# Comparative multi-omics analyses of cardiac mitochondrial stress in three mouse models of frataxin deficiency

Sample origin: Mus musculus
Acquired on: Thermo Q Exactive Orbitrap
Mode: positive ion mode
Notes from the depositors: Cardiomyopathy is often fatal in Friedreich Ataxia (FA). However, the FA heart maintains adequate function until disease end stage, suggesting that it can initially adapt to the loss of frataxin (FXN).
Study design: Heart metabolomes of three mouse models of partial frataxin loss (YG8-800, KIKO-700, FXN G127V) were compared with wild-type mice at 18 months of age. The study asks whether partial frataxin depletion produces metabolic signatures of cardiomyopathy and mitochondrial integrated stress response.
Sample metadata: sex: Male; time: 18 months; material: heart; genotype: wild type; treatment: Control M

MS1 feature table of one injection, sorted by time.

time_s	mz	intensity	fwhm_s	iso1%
109	731.245	3.1e4	5	-
110	906.672	4.3e5	8	46
110	554.176	3.7e5	9	54
110	491.374	2.8e5	8	46
110	462.353	2.4e5	9	51
110	480.157	1.8e5	10	40
110	371.101	1.6e5	9	27
110	463.130	1.3e5	11	47
110	520.395	1.0e5	8	70
110	610.184	9.0e4	13	59
110	924.270	7.0e4	9	-
110	190.071	4.9e4	14	-
110	549.416	4.2e4	6	-
111	674.505	4.1e5	9	40
111	664.462	2.8e5	10	34
111	752.515	1.8e5	9	40
111	682.363	1.6e5	10	44
111	741.479	1.6e5	9	83
111	540.411	1.6e5	10	32
111	675.440	1.4e5	9	82
111	719.466	1.3e5	9	96
111	653.427	1.3e5	9	62
111	796.538	1.0e5	10	47
111	536.165	9.5e4	16	50
111	684.203	9.2e4	15	66
111	609.400	8.9e4	11	-
111	542.390	8.7e4	12	-
111	631.414	8.6e4	9	82
111	695.358	8.2e4	8	-
111	840.568	7.1e4	8	51
111	223.063	7.1e4	13	-
111	713.448	6.6e4	10	78
111	297.082	6.3e4	10	-
111	661.425	5.6e4	6	-
111	852.046	5.1e4	6	-
111	600.432	5.0e4	5	-
111	735.461	4.3e4	7	-
111	884.593	4.2e4	6	-
111	598.452	4.1e4	8	-
111	264.090	3.6e4	6	-
112	620.437	2.6e5	10	36
112	576.411	2.4e5	10	38
112	532.384	2.1e5	10	36
112	770.668	2.1e5	9	39
112	708.488	2.0e5	10	40
112	697.453	1.7e5	9	69
112	488.358	1.5e5	9	28
112	785.505	1.1e5	9	70
112	763.492	1.1e5	9	94
112	512.416	7.6e4	11	-
112	556.442	7.2e4	9	-
112	807.519	7.0e4	9	107
112	625.395	6.9e4	7	-
112	424.363	6.8e4	12	-
112	669.421	6.8e4	10	101
112	769.671	6.3e4	5	-
112	829.532	6.2e4	8	76
112	691.435	6.1e4	11	69
112	437.193	6.0e4	16	-
112	600.468	6.0e4	7	-
112	644.494	5.1e4	7	-
112	833.240	5.1e4	8	-
112	757.474	5.0e4	5	59
112	444.330	4.9e4	5	-
112	426.305	3.9e4	6	-
112	581.368	3.9e4	6	-
112	389.112	3.2e4	7	-
114	768.538	2.9e5	11	52
114	398.241	2.8e5	14	-
114	482.369	2.4e5	10	33
114	449.348	2.3e5	19	28
114	434.312	2.3e5	14	22
114	424.327	1.9e5	15	27
114	742.636	1.5e5	9	53
114	563.376	1.4e5	12	-
114	498.364	1.3e5	11	-
114	414.215	1.1e5	16	-
114	468.390	8.1e4	10	-
114	796.574	8.0e4	11	-
114	483.353	7.6e4	15	-
114	484.347	7.1e4	10	-
114	647.409	6.8e4	7	-
114	392.254	6.8e4	15	-
114	418.353	6.1e4	11	-
114	355.284	5.6e4	9	-
114	614.447	5.1e4	9	-
114	418.243	4.9e4	10	-
114	450.270	4.2e4	7	-
114	400.305	4.2e4	6	-
114	353.156	3.9e4	10	-
114	730.457	3.8e4	10	-
114	556.406	3.7e4	7	-
114	751.511	3.6e4	9	-
114	214.091	3.4e4	6	-
114	514.359	3.3e4	7	-
115	528.411	1.0e5	15	-
115	370.404	6.6e4	14	-
115	380.337	5.2e4	10	-
115	544.405	4.6e4	10	-
115	409.281	4.3e4	9	-
115	325.201	4.3e4	7	-
115	336.311	4.1e4	16	-
115	132.077	4.1e4	6	-
116	301.215	8.6e4	9	-
116	599.263	8.1e4	11	-
116	327.100	6.4e4	12	-
116	594.308	5.5e4	9	-
116	773.494	3.9e4	10	-
116	714.606	3.6e4	5	-
117	432.251	2.6e5	11	28
117	440.322	2.6e5	14	23
117	473.265	1.7e5	15	32
117	584.397	1.6e5	10	-
117	304.175	1.4e5	16	-
117	404.220	1.3e5	12	-
117	366.285	1.1e5	20	-
117	357.278	9.7e4	10	-
117	445.246	8.9e4	15	-
117	390.321	8.4e4	11	-
117	486.363	6.9e4	15	-
117	567.371	6.6e4	6	-
117	370.273	5.3e4	5	-
117	281.138	3.8e4	9	-
119	387.193	3.2e5	12	23
119	311.126	2.9e5	15	19
119	404.207	2.4e5	14	30
119	352.153	2.3e5	15	-
119	387.180	2.1e5	14	27
119	334.202	1.2e5	15	-
119	589.352	6.8e4	9	-
119	148.060	3.2e4	9	-
120	382.280	3.3e5	12	18
120	506.338	1.3e5	14	-
120	383.268	1.0e5	12	-
120	521.309	8.8e4	12	-
120	291.216	8.6e4	10	-
120	445.233	8.1e4	12	-
120	195.138	5.1e4	10	-
120	531.325	4.8e4	6	-
120	119.085	4.5e4	9	-
120	342.373	4.2e4	9	-
121	716.435	4.1e5	15	73
121	738.448	3.0e5	17	81
121	324.238	2.8e5	11	16
121	470.369	2.3e5	15	28
121	760.461	1.9e5	17	92
121	782.474	1.4e5	15	70
121	463.266	1.4e5	12	-
121	405.224	1.2e5	10	-
121	527.661	9.9e4	12	84
121	487.299	9.5e4	19	-
121	557.012	9.4e4	10	84
121	804.488	7.3e4	17	72
121	509.312	7.3e4	12	-
121	428.322	7.2e4	14	-
121	666.427	6.0e4	11	-
121	387.235	6.0e4	6	-
121	572.021	5.9e4	9	-
121	498.310	5.5e4	12	-
121	673.914	5.2e4	11	-
121	458.332	5.0e4	9	-
121	293.196	4.6e4	11	-
121	328.158	4.4e4	6	-
121	114.070	4.1e4	16	-
121	710.453	3.5e4	6	-
122	412.327	4.0e5	10	21
122	288.290	2.7e5	20	18
122	314.342	1.9e5	19	17
122	306.264	1.5e5	12	-
122	308.243	1.3e5	14	31
122	622.400	1.1e5	12	-
122	542.337	1.0e5	12	88
122	316.321	1.0e5	21	-
122	327.174	9.7e4	14	-
122	288.253	8.6e4	15	-
122	512.986	8.0e4	14	108
122	329.193	5.7e4	9	-
122	310.222	5.6e4	11	-
122	826.498	5.4e4	11	-
122	352.269	5.1e4	7	-
122	607.874	4.6e4	21	-
122	239.128	4.2e4	11	-
122	250.201	4.2e4	5	-
122	118.065	3.3e4	10	-
123	443.273	2.4e5	17	44
123	824.484	1.3e5	19	44
123	233.175	1.3e5	14	-
123	466.176	9.5e4	11	-
123	347.183	5.6e4	10	-
123	528.330	4.1e4	12	-
125	672.910	3.9e5	19	-
125	421.259	3.1e5	20	17
125	534.349	1.6e5	15	33
125	578.375	1.3e5	15	31
125	379.249	1.0e5	14	-
125	571.687	6.9e4	11	-
125	249.133	6.7e4	7	-
125	423.275	6.1e4	19	-
125	369.275	5.7e4	10	-
125	266.160	5.6e4	9	-
125	487.800	4.7e4	16	-
125	219.187	4.5e4	7	-
125	414.306	4.0e4	9	-
125	330.336	3.0e4	9	-
126	399.246	3.9e5	16	37
126	562.845	3.4e5	17	16
126	240.180	2.3e5	9	-
126	465.286	1.6e5	19	50
126	868.511	8.5e4	15	44
126	266.196	7.7e4	10	-
126	651.900	6.2e4	20	-
126	445.289	4.4e4	10	-
126	509.288	3.3e4	10	-
126	215.158	3.1e4	10	-
127	490.322	2.2e5	15	22
127	281.186	1.6e5	12	28
127	249.170	1.3e5	10	-
127	239.089	1.3e5	9	-
127	228.196	1.2e5	15	-
127	236.149	9.7e4	7	-
127	740.463	9.3e4	15	-
127	207.159	8.2e4	11	-
127	401.262	8.0e4	19	-
127	173.081	7.9e4	12	-
127	113.060	7.0e4	12	-
127	370.280	6.9e4	16	-
127	386.275	5.8e4	10	-
127	235.154	5.5e4	12	-
127	224.186	4.2e4	5	-
128	217.107	2.9e5	10	-
128	446.296	2.4e5	12	-
128	696.437	1.7e5	17	35
128	234.134	1.6e5	10	-
128	421.761	1.4e5	19	36
128	781.462	1.2e5	16	-
128	328.197	1.0e5	9	-
128	400.291	9.9e4	12	-
128	332.213	9.9e4	14	-
128	175.133	8.5e4	11	-
128	580.361	8.1e4	30	-
128	219.123	8.0e4	7	-
128	372.223	7.6e4	10	-
128	416.249	5.8e4	9	-
128	83.057	5.1e4	61	-
128	356.264	4.7e4	6	-
128	295.211	4.4e4	6	-
128	784.488	4.4e4	12	-
128	610.391	4.3e4	9	-
130	540.330	4.3e5	22	51
130	652.411	3.8e5	14	28
130	377.233	2.3e5	15	37
130	402.270	1.6e5	14	-
130	496.806	1.1e5	20	-
130	304.248	7.6e4	14	-
130	289.141	6.7e4	7	-
130	538.387	5.9e4	21	-
130	218.154	4.5e4	17	-
130	312.238	3.7e4	16	-
131	518.819	1.7e5	20	-
131	426.358	1.6e5	20	36
131	284.170	1.1e5	7	-
131	566.322	9.6e4	20	-
131	428.374	9.2e4	15	-
131	590.322	7.8e4	17	-
131	214.180	3.1e4	9	-
132	84.064	3.5e5	477	-
132	325.222	1.8e5	10	-
132	424.342	1.6e5	19	27
132	474.292	1.4e5	21	-
132	191.128	1.3e5	7	-
132	342.249	1.0e5	12	-
132	208.154	9.5e4	7	-
132	241.180	7.4e4	11	-
132	632.385	7.2e4	12	-
132	165.127	6.4e4	11	-
132	335.217	5.6e4	9	-
132	697.361	4.6e4	11	-
132	625.283	4.3e4	5	-
132	912.537	3.7e4	16	-
132	248.164	3.7e4	19	-
132	128.045	3.5e4	10	-
132	532.334	3.3e4	9	-
133	780.459	2.6e5	19	-
133	496.309	2.2e5	15	-
133	223.118	8.9e4	6	-
133	565.283	8.2e4	15	-
133	240.144	8.1e4	7	-
133	525.288	7.8e4	11	-
133	582.424	7.6e4	19	-
133	609.310	7.4e4	12	-
133	653.335	6.7e4	14	-
133	410.275	6.3e4	9	-
133	347.204	6.1e4	10	-
133	84.057	5.9e4	119	-
133	258.279	5.4e4	19	-
133	331.132	5.3e4	9	-
133	298.347	4.7e4	33	-
133	676.411	4.4e4	15	-
133	72.041	4.2e4	10	-
133	974.573	3.5e4	10	-
135	400.342	4.4e5	21	29
135	588.359	9.4e4	10	-
135	180.102	6.4e4	12	-
135	192.138	5.6e4	38	-
135	237.170	5.5e4	7	-
135	232.118	5.2e4	9	-
135	355.220	4.1e4	9	-
135	229.191	3.7e4	9	-
136	358.243	1.1e5	15	-
136	190.123	8.5e4	14	-
137	460.311	1.3e5	11	-
137	453.209	1.0e5	9	-
137	452.277	7.6e4	28	-
137	504.338	7.6e4	12	-
137	497.306	7.2e4	21	-
137	524.330	7.1e4	20	-
137	415.253	6.5e4	11	-
137	497.236	6.4e4	9	-
137	302.269	5.9e4	11	-
137	541.262	5.8e4	9	-
137	178.986	3.9e4	45	-
138	542.322	3.8e5	20	28
138	991.672	1.9e5	14	72
138	398.326	1.2e5	20	32
138	526.292	1.2e5	20	42
138	500.306	1.1e5	14	-
138	481.262	1.0e5	11	-
138	521.256	8.2e4	14	-
138	246.152	8.1e4	10	-
138	313.183	8.0e4	11	-
138	336.256	7.7e4	11	-
138	480.345	7.5e4	18	-
138	314.217	7.5e4	14	-
138	376.357	6.3e4	24	-
138	578.393	5.9e4	19	-
138	158.118	5.3e4	34	-
138	124.083	5.1e4	19	-
138	179.091	4.7e4	6	-
138	249.185	4.5e4	9	-
138	340.394	3.8e4	32	-
140	210.170	3.4e5	9	-
140	215.125	2.3e5	9	-
140	238.201	1.7e5	9	-
140	534.295	1.1e5	20	-
140	184.073	9.4e4	19	-
140	117.091	8.6e4	22	-
140	477.231	7.2e4	13	-
140	223.154	5.6e4	11	-
140	311.168	4.5e4	8	-
140	196.118	4.1e4	5	-
141	554.393	2.9e5	18	28
141	176.107	2.3e5	10	-
141	416.285	2.0e5	13	20
141	371.227	1.7e5	10	-
141	393.209	1.7e5	10	-
141	230.248	1.4e5	15	-
141	437.236	1.3e5	12	-
141	409.183	1.2e5	11	-
141	502.293	6.1e4	13	-
141	253.143	5.7e4	6	-
141	398.241	5.3e4	15	-
141	290.142	4.6e4	6	-
141	165.066	4.2e4	184	-
141	444.368	4.1e4	13	-
141	520.380	3.8e4	15	-
142	482.324	4.2e5	21	28
142	428.249	4.2e5	11	20
142	372.310	1.5e5	18	37
142	482.360	1.1e5	19	-
142	474.793	6.7e4	23	-
142	508.340	4.5e4	21	-
142	166.123	3.9e4	23	-
142	182.154	3.2e4	5	-
143	496.369	2.1e5	18	-
143	456.280	1.1e5	13	-
143	135.102	6.3e4	9	-
143	438.297	6.1e4	22	-
143	411.222	5.6e4	11	-
143	480.308	5.6e4	23	-
143	267.180	5.4e4	14	-
143	253.164	5.2e4	14	-
143	162.128	4.8e4	11	-
143	132.011	4.7e4	9	-
143	352.233	4.5e4	13	-
143	496.280	4.2e4	8	-
143	208.133	4.1e4	27	-
143	270.191	4.0e4	5	-
143	145.097	4.0e4	176	-
143	212.164	3.7e4	8	-
145	372.259	3.8e5	9	17
145	349.183	2.4e5	9	13
145	370.295	2.3e5	18	22
145	100.112	1.6e5	33	-
145	396.311	9.5e4	18	-
145	365.157	8.8e4	10	-
145	540.365	6.2e4	18	-
145	440.337	5.3e4	20	-
145	433.205	5.1e4	10	-
145	148.112	4.7e4	10	-
145	351.001	4.5e4	41	-
